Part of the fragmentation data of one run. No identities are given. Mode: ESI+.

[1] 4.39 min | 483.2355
89.0565 : 6 / 97.9902 : 7 / 117.0611 : 8 / 120.0762 : 10 / 124.0762 : 7 / 133.0831 : 12 / 160.1190 : 7 / 166.0830 : 11 / 173.1279 : 9 / 183.1365 : 8 / 188.1040 : 8 / 202.0726 : 8 / 211.1479 : 8 / 213.1304 : 7 / 237.1449 : 6 / 249.2298 : 8 / 265.1635 : 6 / 269.1974 : 13 / 301.1144 : 6 / 321.2476 : 9 / 324.2224 : 7 / 331.0050 : 11 / 368.1710 : 8 / 369.1935 : 7 / 379.2643 : 15 / 390.2415 : 7 / 391.1905 : 9 / 397.1733 : 6 / 408.3008 : 12 / 426.2913 : 8 / 428.2364 : 7 / 433.1950 : 8 / 458.1725 : 7 / 463.2489 : 7 / 467.5164 : 6 / 483.2411 : 100

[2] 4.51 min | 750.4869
82.0693 : 6 / 89.0569 : 18 / 119.0786 : 5 / 123.0420 : 7 / 124.0810 : 8 / 133.0840 : 20 / 143.1040 : 62 / 179.1346 : 6 / 187.1329 : 7 / 203.1425 : 6 / 228.1527 : 6 / 231.1565 : 7 / 249.1546 : 8 / 253.9728 : 6 / 265.1195 : 5 / 323.1833 : 6 / 327.0330 : 8 / 404.2328 : 7 / 429.1366 : 8 / 437.2207 : 6 / 494.8940 : 7 / 517.0602 : 6 / 563.1263 : 6 / 567.2862 : 6 / 574.7629 : 7 / 634.4148 : 6 / 685.7906 : 7 / 689.3661 : 6 / 690.7953 : 6 / 709.4662 : 7 / 712.3734 : 6 / 731.4041 : 6 / 747.2560 : 7 / 748.1714 : 6 / 748.9310 : 6 / 750.4898 : 100

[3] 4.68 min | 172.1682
109.0620 : 11 / 153.1309 : 9 / 157.9748 : 8 / 172.1669 : 100

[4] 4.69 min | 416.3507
91.0435 : 6 / 119.0741 : 5 / 120.0782 : 8 / 125.1168 : 8 / 135.0772 : 8 / 135.1138 : 4 / 161.1269 : 21 / 169.0986 : 5 / 177.1076 : 6 / 203.0005 : 5 / 216.1718 : 4 / 222.1609 : 5 / 226.9330 : 7 / 229.1445 : 6 / 239.1546 : 5 / 241.1987 : 5 / 241.9579 : 5 / 272.1927 : 6 / 273.2213 : 16 / 277.0932 : 4 / 287.1642 : 8 / 295.1405 : 4 / 296.1879 : 5 / 307.0844 : 4 / 321.1166 : 6 / 335.0250 : 4 / 353.1850 : 4 / 362.1674 : 5 / 378.2650 : 7 / 381.1695 : 4 / 390.1416 : 4 / 398.3385 : 10 / 399.3466 : 4 / 414.3300 : 7 / 414.3603 : 8 / 416.3476 : 100

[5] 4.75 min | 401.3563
115.9559 : 3 / 133.9717 : 7 / 161.1134 : 3 / 177.1676 : 4 / 187.1485 : 3 / 217.0667 : 5 / 218.1286 : 5 / 222.9722 : 4 / 225.1564 : 4 / 248.9812 : 5 / 255.2051 : 11 / 257.2047 : 3 / 271.7973 : 3 / 277.0944 : 3 / 278.9786 : 4 / 284.1350 : 3 / 325.2410 : 3 / 339.2170 : 4 / 340.7151 : 3 / 341.1074 : 3 / 341.1905 : 3 / 349.2112 : 4 / 360.8363 : 4 / 366.2078 : 4 / 371.2337 : 8 / 373.9681 : 5 / 383.1037 : 4 / 385.2289 : 5 / 397.1570 : 4 / 398.2136 : 6 / 398.3410 : 10 / 399.2239 : 8 / 399.3433 : 58 / 401.3613 : 100

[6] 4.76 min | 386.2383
109.0666 : 51 / 113.9655 : 33 / 121.0953 : 34 / 122.0652 : 32 / 132.0885 : 35 / 136.0834 : 32 / 145.0996 : 35 / 147.0619 : 31 / 147.0788 : 30 / 149.0080 : 41 / 157.1008 : 30 / 159.1153 : 33 / 161.0903 : 29 / 163.0286 : 30 / 173.0875 : 57 / 189.1592 : 33 / 202.1289 : 31 / 207.1135 : 48 / 231.1701 : 30 / 249.1638 : 31 / 253.1471 : 35 / 297.2132 : 30 / 304.3583 : 30 / 323.2408 : 31 / 324.1544 : 30 / 324.2420 : 30 / 333.0681 : 33 / 339.2250 : 31 / 341.1940 : 31 / 362.1316 : 47 / 368.2271 : 40 / 368.3459 : 44 / 369.2498 : 36 / 384.1696 : 47 / 384.2256 : 64 / 386.2326 : 100

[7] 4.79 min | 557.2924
87.0399 : 12 / 101.0957 : 13 / 117.0896 : 61 / 124.0799 : 6 / 126.0800 : 7 / 159.1312 : 7 / 171.1284 : 7 / 175.0298 : 7 / 175.1313 : 24 / 177.1046 : 16 / 199.1701 : 7 / 215.1240 : 6 / 223.0559 : 7 / 233.1665 : 12 / 258.1572 : 6 / 285.2188 : 7 / 291.2168 : 16 / 291.6940 : 8 / 292.2174 : 6 / 349.1776 : 10 / 352.3714 : 7 / 355.1726 : 6 / 357.2625 : 7 / 425.0262 : 7 / 483.3573 : 12 / 503.2979 : 6 / 521.2820 : 7 / 531.4551 : 7 / 541.3593 : 6 / 541.4006 : 27 / 542.3962 : 12 / 544.3937 : 8 / 552.6780 : 12 / 554.2639 : 9 / 555.2804 : 12 / 557.2881 : 100

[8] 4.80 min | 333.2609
95.0819 : 10 / 113.0914 : 8 / 123.1142 : 6 / 125.1321 : 4 / 135.1130 : 5 / 139.1072 : 5 / 155.1062 : 7 / 155.1422 : 6 / 159.1185 : 4 / 164.0899 : 7 / 169.1191 : 5 / 183.1343 : 8 / 187.1304 : 18 / 201.1445 : 17 / 243.0282 : 4 / 251.2402 : 9 / 252.2361 : 5 / 261.2165 : 13 / 279.2307 : 100 / 280.2319 : 24 / 297.2420 : 18 / 298.2473 : 7 / 331.2045 : 4

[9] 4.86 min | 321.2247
171.1360 : 100 / 172.1351 : 12

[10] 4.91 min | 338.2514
171.1360 : 100 / 172.1398 : 12 / 321.2241 : 12

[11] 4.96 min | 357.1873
99.0793 : 5 / 131.0836 : 5 / 133.0933 : 5 / 155.0484 : 3 / 159.0760 : 5 / 167.0448 : 4 / 171.1329 : 7 / 172.1367 : 4 / 177.0898 : 7 / 177.1590 : 4 / 184.1213 : 4 / 200.8577 : 7 / 240.0430 : 6 / 256.2031 : 4 / 259.1997 : 4 / 309.2587 : 6 / 312.7076 : 7 / 313.2678 : 5 / 323.2266 : 4 / 342.2377 : 6 / 352.8140 : 4 / 355.2012 : 5 / 355.2424 : 6 / 357.1866 : 100

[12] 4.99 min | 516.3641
89.0577 : 4 / 133.0836 : 4 / 171.1362 : 100 / 172.1398 : 9 / 497.3315 : 21 / 498.3338 : 5 / 514.3579 : 24

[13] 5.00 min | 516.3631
133.0843 : 5 / 171.1361 : 100 / 172.1395 : 11 / 497.3315 : 23 / 498.3361 : 4 / 514.3572 : 26

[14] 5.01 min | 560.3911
89.0582 : 6 / 133.0839 : 6 / 171.1360 : 100 / 172.1395 : 12 / 541.3578 : 21 / 542.3642 : 6 / 558.3835 : 45

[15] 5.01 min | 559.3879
89.0580 : 5 / 133.0841 : 5 / 171.1361 : 100 / 172.1396 : 10 / 541.3580 : 26 / 542.3609 : 7 / 559.3884 : 17

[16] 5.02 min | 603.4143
89.0579 : 6 / 133.0843 : 5 / 171.1362 : 100 / 172.1399 : 10 / 585.3847 : 14 / 586.3859 : 4 / 603.4145 : 17

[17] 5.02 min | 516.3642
89.0583 : 4 / 133.0837 : 5 / 171.1364 : 100 / 172.1396 : 12 / 497.3320 : 19 / 498.3352 : 5 / 514.3580 : 25

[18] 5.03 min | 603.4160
89.0583 : 5 / 133.0841 : 7 / 171.1362 : 100 / 172.1399 : 11 / 585.3848 : 24 / 586.3874 : 8 / 603.4144 : 24

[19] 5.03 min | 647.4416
89.0581 : 6 / 133.0841 : 7 / 171.1364 : 100 / 172.1393 : 11 / 629.4116 : 14 / 630.4136 : 4 / 647.4414 : 23

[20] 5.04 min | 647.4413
89.0581 : 8 / 133.0831 : 7 / 171.1364 : 100 / 172.1395 : 13 / 629.4119 : 20 / 630.4149 : 7 / 647.4411 : 35

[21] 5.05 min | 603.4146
89.0586 : 6 / 133.0841 : 7 / 171.1362 : 100 / 172.1398 : 12 / 585.3857 : 17 / 586.3891 : 5 / 603.4161 : 18

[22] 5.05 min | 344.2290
121.0629 : 100 / 121.0990 : 5 / 122.0662 : 13 / 135.0777 : 8 / 135.1153 : 38 / 147.0788 : 16 / 161.0934 : 12 / 161.1316 : 6 / 163.1465 : 11 / 173.0950 : 12 / 187.1111 : 5 / 267.1723 : 8 / 269.1880 : 43 / 270.1894 : 9 / 297.2210 : 28 / 298.2234 : 5 / 307.2050 : 12 / 325.2145 : 25 / 326.2170 : 5 / 344.2291 : 6

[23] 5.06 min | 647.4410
89.0579 : 6 / 133.0842 : 7 / 171.1362 : 100 / 172.1400 : 11 / 629.4119 : 16 / 630.4144 : 5 / 647.4407 : 24

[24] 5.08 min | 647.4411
89.0583 : 6 / 133.0829 : 7 / 171.1362 : 100 / 172.1392 : 9 / 629.4099 : 10 / 647.4399 : 16

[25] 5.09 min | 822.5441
89.0582 : 12 / 133.0828 : 10 / 171.1361 : 100 / 172.1398 : 13 / 822.5440 : 82

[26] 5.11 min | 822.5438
89.0584 : 5 / 133.0842 : 12 / 171.1363 : 100 / 172.1398 : 14 / 822.5419 : 53

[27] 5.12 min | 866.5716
89.0590 : 9 / 133.0823 : 9 / 171.1366 : 100 / 172.1379 : 8 / 177.1093 : 6 / 866.5742 : 56

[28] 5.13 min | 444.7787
89.0583 : 13 / 127.1084 : 18 / 133.0847 : 10 / 135.1226 : 4 / 171.1360 : 100 / 172.1407 : 10 / 177.1099 : 4 / 409.2765 : 4 / 427.2885 : 6

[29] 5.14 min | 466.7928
89.0548 : 11 / 124.0791 : 4 / 127.1078 : 10 / 133.0846 : 9 / 171.1365 : 100 / 177.1134 : 7 / 183.0655 : 4 / 187.1465 : 6 / 218.1040 : 5 / 229.1555 : 4 / 251.1573 : 5 / 347.1350 : 6 / 347.1797 : 4 / 350.1335 : 4 / 355.1250 : 4 / 391.1453 : 9 / 397.2394 : 5 / 415.1646 : 7

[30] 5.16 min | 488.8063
87.0421 : 5 / 102.0689 : 10 / 122.1026 : 6 / 127.1087 : 11 / 133.0850 : 5 / 135.0138 : 8 / 144.0716 : 5 / 157.0992 : 5 / 163.1477 : 11 / 171.1370 : 100 / 173.1310 : 5 / 177.1092 : 5 / 189.1647 : 5 / 199.1271 : 8 / 207.1132 : 7 / 215.1253 : 6 / 225.0188 : 5 / 232.1344 : 6 / 242.2115 : 5 / 256.2199 : 6 / 265.1629 : 6 / 279.2337 : 7 / 282.0387 : 5 / 307.0400 : 6 / 339.1899 : 5 / 351.2264 : 5 / 353.2398 : 5 / 413.2295 : 5 / 429.1276 : 6 / 462.2137 : 5 / 480.2988 : 9 / 480.7976 : 7 / 482.2673 : 5 / 486.2678 : 5 / 486.3137 : 8 / 487.2700 : 6

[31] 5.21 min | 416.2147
119.0834 : 100 / 120.0866 : 9 / 135.0782 : 13 / 416.2108 : 5

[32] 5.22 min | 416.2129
119.0834 : 100 / 120.0857 : 12 / 135.0793 : 18

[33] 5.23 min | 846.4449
103.0456 : 5 / 116.0581 : 4 / 119.0835 : 100 / 131.0846 : 5 / 133.0828 : 4 / 135.0784 : 30 / 147.0610 : 15 / 189.1196 : 5 / 192.0965 : 5 / 227.1863 : 5 / 262.0803 : 5 / 281.1368 : 27 / 291.1520 : 4 / 351.3171 : 4 / 357.2030 : 4 / 401.0805 : 4 / 410.2285 : 5 / 415.2140 : 100 / 416.2125 : 51 / 432.2403 : 40 / 433.2085 : 7 / 433.2405 : 22 / 437.1880 : 22 / 540.8985 : 5 / 628.3638 : 7 / 707.4998 : 4 / 717.9587 : 5 / 721.4398 : 6 / 739.4723 : 4 / 763.5086 : 6 / 769.4276 : 5

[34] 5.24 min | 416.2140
119.0833 : 100 / 120.0862 : 12 / 135.0780 : 10

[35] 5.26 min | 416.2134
119.0835 : 100 / 120.0879 : 14 / 135.0781 : 17 / 221.1511 : 4 / 416.2075 : 5

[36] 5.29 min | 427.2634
109.0992 : 4 / 216.0603 : 6 / 254.2479 : 10 / 255.2493 : 6 / 285.2426 : 100 / 286.2488 : 4 / 365.2108 : 7 / 408.2487 : 13 / 427.2587 : 11

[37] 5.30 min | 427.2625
95.0826 : 6 / 155.0112 : 4 / 211.1984 : 5 / 216.0627 : 5 / 254.2456 : 20 / 285.2405 : 100 / 286.2450 : 11 / 365.2143 : 6 / 408.2452 : 13 / 427.2622 : 13

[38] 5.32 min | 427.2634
155.0997 : 4 / 254.2520 : 16 / 285.2412 : 100 / 286.2451 : 23 / 287.2467 : 4 / 365.2167 : 7 / 408.2540 : 14 / 409.2419 : 5 / 425.2097 : 4 / 425.2525 : 5

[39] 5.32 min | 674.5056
93.0644 : 6 / 101.0973 : 7 / 117.0880 : 29 / 146.0923 : 12 / 172.0395 : 8 / 173.1647 : 11 / 175.1320 : 13 / 183.1140 : 11 / 186.0828 : 6 / 197.1340 : 6 / 233.1722 : 13 / 241.1356 : 6 / 252.1733 : 10 / 255.1734 : 7 / 266.1863 : 6 / 291.2119 : 13 / 323.6774 : 6 / 330.2118 : 16 / 343.1359 : 21 / 345.1278 : 6 / 357.1364 : 22 / 358.1533 : 6 / 359.1442 : 16 / 365.1612 : 7 / 388.2119 : 7 / 391.2002 : 6 / 529.1902 : 8 / 541.3953 : 8 / 595.7867 : 8 / 606.9213 : 7 / 657.3785 : 6 / 657.4756 : 17 / 658.4738 : 16 / 671.3536 : 8 / 671.3795 : 9 / 674.5100 : 100

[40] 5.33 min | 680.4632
83.0470 : 4 / 89.0496 : 3 / 90.0666 : 3 / 97.0636 : 3 / 105.0707 : 3 / 121.0993 : 4 / 133.0890 : 10 / 147.1183 : 3 / 167.0209 : 3 / 177.1126 : 7 / 225.1292 : 4 / 228.1401 : 3 / 234.1530 : 4 / 239.1508 : 3 / 253.2197 : 3 / 255.1645 : 3 / 273.1850 : 3 / 279.1591 : 3 / 287.0932 : 4 / 335.1648 : 30 / 336.1631 : 4 / 357.1393 : 5 / 367.1933 : 4 / 367.2233 : 3 / 369.1476 : 5 / 371.1529 : 4 / 371.2250 : 4 / 390.2601 : 3 / 408.8911 : 4 / 455.3486 : 3 / 458.2693 : 3 / 461.2708 : 4 / 520.6469 : 3 / 528.1024 : 3 / 647.4271 : 4 / 680.4645 : 100

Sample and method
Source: Homo sapiens
Acquired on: maXis impact HD
Preparation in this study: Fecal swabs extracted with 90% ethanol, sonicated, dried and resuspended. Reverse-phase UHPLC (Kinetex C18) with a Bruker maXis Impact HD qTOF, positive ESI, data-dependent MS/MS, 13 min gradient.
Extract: 90% ethanol-water
Method: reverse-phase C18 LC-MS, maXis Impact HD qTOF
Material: stool (fecal swab)
Study: American Gut Phase 1 - Metabolomics
Keywords: human, stool, fecal, metabolome
MassIVE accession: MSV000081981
